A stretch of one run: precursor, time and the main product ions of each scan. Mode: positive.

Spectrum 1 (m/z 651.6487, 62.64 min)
Ion m/z | rel_int
635.5663 | 7.1
634.6780 | 41.6
632.6197 | 4.5
622.7746 | 4.4
621.8779 | 1.6
616.7336 | 1.4
596.1951 | 2.1
595.3904 | 4.5
594.6230 | 100.0
593.9463 | 20.6
580.3639 | 1.4
342.3391 | 7.7
341.3627 | 2.5
268.3333 | 2.3
265.2451 | 2.3
239.1768 | 1.3
238.1591 | 1.3
224.1658 | 1.4
211.1560 | 1.7
179.1266 | 2.2
169.0568 | 1.8
140.9844 | 1.5

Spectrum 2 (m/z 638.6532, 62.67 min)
Ion m/z | rel_int
621.5203 | 10.9
620.6698 | 90.6
594.7601 | 19.1
593.7647 | 23.9
592.5121 | 5.0
582.3137 | 100.0
579.4268 | 23.4
568.5638 | 10.4
566.5397 | 9.7
526.5261 | 19.8
432.3468 | 28.6
393.3440 | 10.6
386.0336 | 20.4
382.3266 | 22.5
371.4600 | 6.4
337.3184 | 35.2
328.3745 | 7.4
327.2383 | 7.4
313.3289 | 7.2
311.3140 | 63.6
283.2805 | 61.8
238.0351 | 11.6

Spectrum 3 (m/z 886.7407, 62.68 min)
Ion m/z | rel_int
694.7292 | 5.1
648.6284 | 10.0
632.6206 | 10.1
630.6149 | 35.8
618.6251 | 7.1
617.0711 | 4.4
489.3524 | 4.6
463.3929 | 5.0
429.2714 | 4.6
400.9105 | 4.9
384.3855 | 6.4
327.3084 | 4.8
282.2798 | 8.1
264.2683 | 100.0
260.8047 | 4.3
252.2679 | 15.9
149.9537 | 4.8
145.9981 | 3.9
132.8362 | 5.2

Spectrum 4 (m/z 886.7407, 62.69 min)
Ion m/z | rel_int
868.6287 | 3.0
851.7520 | 12.0
850.7957 | 18.0
828.4719 | 11.6
826.7407 | 1.3
810.6305 | 100.0
779.0807 | 1.2
666.6825 | 2.8
648.6273 | 14.7
630.7739 | 1.7
241.2995 | 1.1

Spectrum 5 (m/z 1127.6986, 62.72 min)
Ion m/z | rel_int
1122.2230 | 21.5
1117.4937 | 23.2
1109.9989 | 43.5
989.9305 | 100.0
911.2192 | 17.0
492.2584 | 13.4
477.3838 | 39.3
476.6921 | 49.1
466.0165 | 46.9
325.1867 | 31.4

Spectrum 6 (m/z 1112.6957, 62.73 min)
Ion m/z | rel_int
1094.7795 | 23.1
1087.7443 | 6.5
1067.8976 | 100.0
1012.7032 | 36.1
995.9281 | 17.6
957.3516 | 8.6
956.0321 | 21.2
861.7394 | 6.7
826.5509 | 15.7
789.6172 | 23.0
577.7167 | 15.8
564.1381 | 6.5
506.7733 | 26.4
486.2489 | 14.1
485.1892 | 17.3
477.3245 | 13.2
463.3721 | 44.3
461.0229 | 7.3
392.4137 | 9.0
345.0257 | 19.8
325.3684 | 15.0
240.2602 | 4.6

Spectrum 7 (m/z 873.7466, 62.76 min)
Ion m/z | rel_int
630.5819 | 1.4
186.0775 | 20.0
185.0768 | 26.2
184.0730 | 100.0
124.9993 | 3.5

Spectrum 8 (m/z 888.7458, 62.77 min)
Ion m/z | rel_int
870.7229 | 11.2
868.7748 | 8.1
858.6826 | 4.4
854.0227 | 5.2
851.6342 | 9.8
843.8789 | 3.9
830.8118 | 20.3
828.6730 | 4.4
813.7500 | 6.2
812.8226 | 100.0
811.7793 | 28.2
810.7256 | 5.0
792.8522 | 5.5
704.6882 | 3.7
703.9708 | 3.4
668.6848 | 5.8
651.6742 | 4.6
650.7698 | 16.1
649.6346 | 10.5
618.5205 | 5.9
589.5923 | 6.1
395.2890 | 6.4

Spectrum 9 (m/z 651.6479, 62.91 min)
Ion m/z | rel_int
633.6567 | 100.0
632.7103 | 39.6
621.6320 | 17.2
620.7434 | 9.3
593.6398 | 17.2
367.2469 | 12.1
341.2730 | 91.8
293.1736 | 6.3
267.2619 | 8.8
265.2470 | 7.4
225.0730 | 5.7
223.1461 | 7.5
213.1091 | 5.9
211.0921 | 8.0
209.0852 | 5.8
201.1066 | 7.9
199.1559 | 7.9
185.0804 | 8.7
182.9950 | 7.4
181.0957 | 7.7
171.0310 | 7.0
169.1133 | 6.8

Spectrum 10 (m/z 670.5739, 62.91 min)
Ion m/z | rel_int
653.5792 | 35.9
652.5871 | 100.0
634.6009 | 5.8
626.4294 | 3.2
625.5551 | 73.9
607.6338 | 32.8
521.6274 | 4.0
494.5170 | 4.3
482.4006 | 3.3
479.4904 | 2.8
465.3705 | 3.1
448.5083 | 2.5
424.4595 | 2.7
408.4245 | 7.0
385.1410 | 19.4
342.3990 | 2.3
341.2182 | 2.6
339.9847 | 2.6
311.2270 | 2.5
296.2053 | 9.1
285.1561 | 3.2
268.3230 | 6.1

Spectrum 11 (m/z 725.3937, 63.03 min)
Ion m/z | rel_int
708.5388 | 9.9
707.6174 | 16.1
706.6252 | 3.6
682.4850 | 5.5
681.5981 | 9.7
665.7180 | 4.3
653.5714 | 3.3
627.6063 | 100.0
626.7166 | 8.1
605.6777 | 8.8
601.6570 | 5.2
592.7143 | 3.3
365.3215 | 9.4
364.2334 | 16.2
362.3261 | 6.8
361.3975 | 5.4
351.3498 | 14.0
340.1112 | 6.1
333.2358 | 5.7
287.2386 | 3.3
269.2286 | 3.1
255.2733 | 3.2

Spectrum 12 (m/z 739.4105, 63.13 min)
Ion m/z | rel_int
731.1593 | 71.4
723.3959 | 31.3
721.6655 | 100.0
711.6930 | 86.8
696.5750 | 39.9
684.5779 | 21.4
678.8365 | 24.3
670.3744 | 13.0
662.4629 | 16.0
644.5922 | 41.2
641.7914 | 18.8
618.8755 | 58.1
615.6791 | 12.8
614.7291 | 43.2
528.3251 | 26.5
476.3860 | 32.0
451.4472 | 55.2
401.4433 | 47.5
343.2695 | 73.0
292.3521 | 39.7
286.2734 | 35.3
263.1177 | 11.4

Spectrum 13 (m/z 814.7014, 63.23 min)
Ion m/z | rel_int
796.7389 | 100.0
795.0491 | 1.4
771.5957 | 13.3
716.5394 | 4.8
691.8118 | 2.0
673.5773 | 17.8
652.7626 | 1.5
634.7513 | 9.2
633.7103 | 4.6
632.8792 | 1.1
629.6832 | 15.5
607.5735 | 1.5
207.9673 | 1.1
184.1612 | 2.1

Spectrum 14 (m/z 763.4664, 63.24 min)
Ion m/z | rel_int
747.9482 | 2.1
747.2992 | 39.8
746.1384 | 7.4
721.6184 | 2.2
718.6649 | 2.0
703.6527 | 3.9
666.4755 | 3.1
627.6010 | 4.3
624.1674 | 3.4
623.5074 | 68.0
605.6361 | 2.4
408.3690 | 100.0
407.3622 | 30.7
371.1302 | 1.8
323.0436 | 4.1
321.9271 | 25.3
292.2672 | 1.8
237.0779 | 1.9
221.2814 | 2.7
209.1532 | 1.9
185.0576 | 4.7
184.0102 | 16.7

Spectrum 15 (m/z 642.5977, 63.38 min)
Ion m/z | rel_int
642.5892 | 76.3
624.6181 | 100.0
606.5794 | 9.0
472.4161 | 9.3
414.6525 | 9.9
267.2885 | 10.3
262.2522 | 16.0
260.1512 | 9.4
234.8700 | 8.7
231.8878 | 10.3
154.8668 | 9.4
129.0815 | 9.0
97.1023 | 8.7
91.9041 | 9.6

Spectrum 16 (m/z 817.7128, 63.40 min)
Ion m/z | rel_int
799.7893 | 19.2
753.7003 | 3.2
719.5569 | 6.3
677.6082 | 4.7
676.5236 | 6.2
664.7478 | 3.3
655.8188 | 2.9
654.7206 | 2.3
634.7793 | 3.3
629.7716 | 3.4
566.5999 | 2.5
565.4685 | 2.3
547.4225 | 2.2
523.3547 | 4.2
278.2669 | 3.0
185.1253 | 5.4
183.9701 | 100.0

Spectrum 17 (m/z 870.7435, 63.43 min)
Ion m/z | rel_int
813.3357 | 2.9
812.6859 | 49.4
811.8096 | 2.5
807.5487 | 1.2
795.5327 | 2.4
794.7267 | 100.0
794.0687 | 4.5
790.5532 | 1.4
650.6814 | 10.8
632.6569 | 17.9
608.5289 | 1.6
184.0004 | 50.6

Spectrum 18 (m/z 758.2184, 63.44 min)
Ion m/z | rel_int
503.1075 | 14.8
475.0027 | 5.7
429.0883 | 34.9
415.0359 | 60.7
392.2920 | 5.9
369.3358 | 14.9
367.3203 | 36.6
359.0280 | 55.6
355.0697 | 50.9
344.9756 | 9.6
341.0172 | 43.5
339.2885 | 6.2
299.0614 | 100.0
295.1025 | 6.5
285.0091 | 7.8
281.0508 | 84.0
239.0948 | 18.8
225.0426 | 24.6
221.0841 | 40.1
184.0731 | 27.1
167.0553 | 10.4
149.0447 | 50.2

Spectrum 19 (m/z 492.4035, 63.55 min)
Ion m/z | rel_int
485.8033 | 19.6
474.5227 | 100.0
473.5713 | 35.7
447.2309 | 15.3
437.2784 | 31.0
341.2130 | 23.7

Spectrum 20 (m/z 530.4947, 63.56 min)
Ion m/z | rel_int
515.5154 | 100.0
513.5865 | 68.5
512.4057 | 81.4
486.4674 | 26.4
333.4025 | 31.9
264.3071 | 79.6
191.1571 | 13.0

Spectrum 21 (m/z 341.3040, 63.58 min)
Ion m/z | rel_int
341.3075 | 73.3
286.1120 | 3.8
285.1892 | 100.0
267.1880 | 68.3
243.0821 | 4.2
223.0793 | 4.1
215.1607 | 5.9
211.0836 | 3.0
204.0313 | 5.0
195.1830 | 2.5
179.1700 | 3.0
165.1072 | 3.5
154.1446 | 4.1
139.0763 | 2.9
137.1538 | 14.9
136.0377 | 5.3
126.0014 | 2.1
123.1373 | 13.2
109.0499 | 22.3
93.0834 | 2.1
81.0762 | 16.0
70.9248 | 2.7

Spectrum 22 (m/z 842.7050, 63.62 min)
Ion m/z | rel_int
834.6390 | 3.2
767.3660 | 10.5
731.2662 | 4.7
571.1505 | 2.9
425.4355 | 4.1
333.6841 | 2.9
287.0099 | 2.3
224.8704 | 2.6
207.9995 | 4.8
184.0730 | 100.0
167.9797 | 4.6
124.9999 | 3.7
109.1382 | 2.4

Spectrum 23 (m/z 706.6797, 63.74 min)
Ion m/z | rel_int
610.3171 | 3.1
582.6641 | 2.5
580.3623 | 20.2
579.3538 | 4.1
532.7502 | 2.4
502.9574 | 3.2
454.2216 | 12.5
453.2166 | 11.4
409.3274 | 4.1
407.3168 | 3.9
374.1505 | 3.0
354.0514 | 3.0
335.1425 | 3.3
327.0774 | 6.3
264.2672 | 5.1
253.0457 | 2.7
184.0728 | 100.0
173.2111 | 2.7
140.9062 | 2.6
120.0767 | 3.0
95.0855 | 4.9

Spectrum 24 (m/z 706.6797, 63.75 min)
Ion m/z | rel_int
689.5780 | 23.0
688.6257 | 10.6
671.7167 | 6.8
665.3068 | 4.4
648.6230 | 28.6
647.3704 | 3.2
634.7520 | 4.5
633.8000 | 4.7
630.7073 | 7.6
619.5813 | 4.7
601.5630 | 6.7
583.2585 | 6.3
581.4407 | 26.6
580.4191 | 100.0
579.4319 | 18.0
565.7047 | 8.7
485.2712 | 3.2
454.3550 | 6.6
453.2237 | 3.5
409.2823 | 4.1
392.3149 | 4.4
183.9755 | 12.9

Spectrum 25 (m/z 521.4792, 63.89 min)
Ion m/z | rel_int
507.0376 | 8.1
503.7074 | 3.5
492.8715 | 4.1
467.3323 | 25.6
449.4224 | 100.0
431.4233 | 16.9
421.2276 | 9.1
389.3512 | 5.6
353.4374 | 4.1
337.3508 | 22.3
335.2799 | 6.8
241.1476 | 4.8
227.0161 | 1.6
171.1452 | 5.2
163.0176 | 7.6
121.1016 | 4.8
111.0381 | 7.5
106.9693 | 6.8

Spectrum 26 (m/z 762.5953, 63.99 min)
Ion m/z | rel_int
762.6061 | 100.0
719.4303 | 1.4
690.6576 | 0.9
664.5527 | 0.8
283.2268 | 0.8
185.1174 | 1.4
183.9915 | 22.2

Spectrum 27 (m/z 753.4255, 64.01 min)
Ion m/z | rel_int
736.3661 | 26.9
735.7522 | 5.3
734.7429 | 1.8
694.6008 | 1.2
392.2408 | 1.4
379.3330 | 100.0
361.3388 | 33.8
339.9653 | 17.5
265.2471 | 1.3

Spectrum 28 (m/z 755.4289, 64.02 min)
Ion m/z | rel_int
738.3534 | 62.5
737.4403 | 56.3
736.5470 | 13.1
712.5419 | 2.1
711.6876 | 4.2
696.5179 | 6.2
695.4861 | 18.3
657.7578 | 2.8
656.9166 | 2.7
614.7239 | 2.3
613.5462 | 2.2
381.3910 | 53.4
380.3505 | 100.0
379.3524 | 94.9
363.4088 | 20.8
362.3482 | 34.5
361.3633 | 33.1
342.0817 | 12.2
340.9717 | 11.9
339.9733 | 25.1
278.3249 | 1.8
193.1655 | 1.7

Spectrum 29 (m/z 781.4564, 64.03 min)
Ion m/z | rel_int
763.7468 | 20.3
752.8251 | 27.2
721.5020 | 18.1
709.5856 | 15.1
708.3572 | 18.5
673.6932 | 13.7
655.3662 | 12.6
640.3577 | 14.9
632.7593 | 20.4
619.6855 | 100.0
610.4435 | 13.5
603.7312 | 25.4
601.6138 | 23.5
555.2852 | 10.2
433.3300 | 11.9
414.3305 | 25.0
412.3257 | 13.5
392.4308 | 19.9
389.3638 | 14.0
367.2785 | 15.3
292.2596 | 14.3
264.1422 | 27.3

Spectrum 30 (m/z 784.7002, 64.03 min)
Ion m/z | rel_int
725.4968 | 3.9
601.5129 | 12.3
579.5307 | 9.9
479.4822 | 1.8
395.3541 | 1.8
315.2188 | 1.0
207.9980 | 8.2
186.0769 | 2.2
185.0768 | 8.2
184.0730 | 100.0
146.9816 | 30.9
124.9998 | 2.2
120.9658 | 1.5
95.0861 | 1.2

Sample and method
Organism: Mus musculus
Mass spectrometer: LTQ Orbitrap Velos
Time: 1 days
Strain: C57BL/6J
Material: brain cortex
Treatment: mock (PBS)
Extract: MPLEx chloroform/methanol, lipid phase
Method: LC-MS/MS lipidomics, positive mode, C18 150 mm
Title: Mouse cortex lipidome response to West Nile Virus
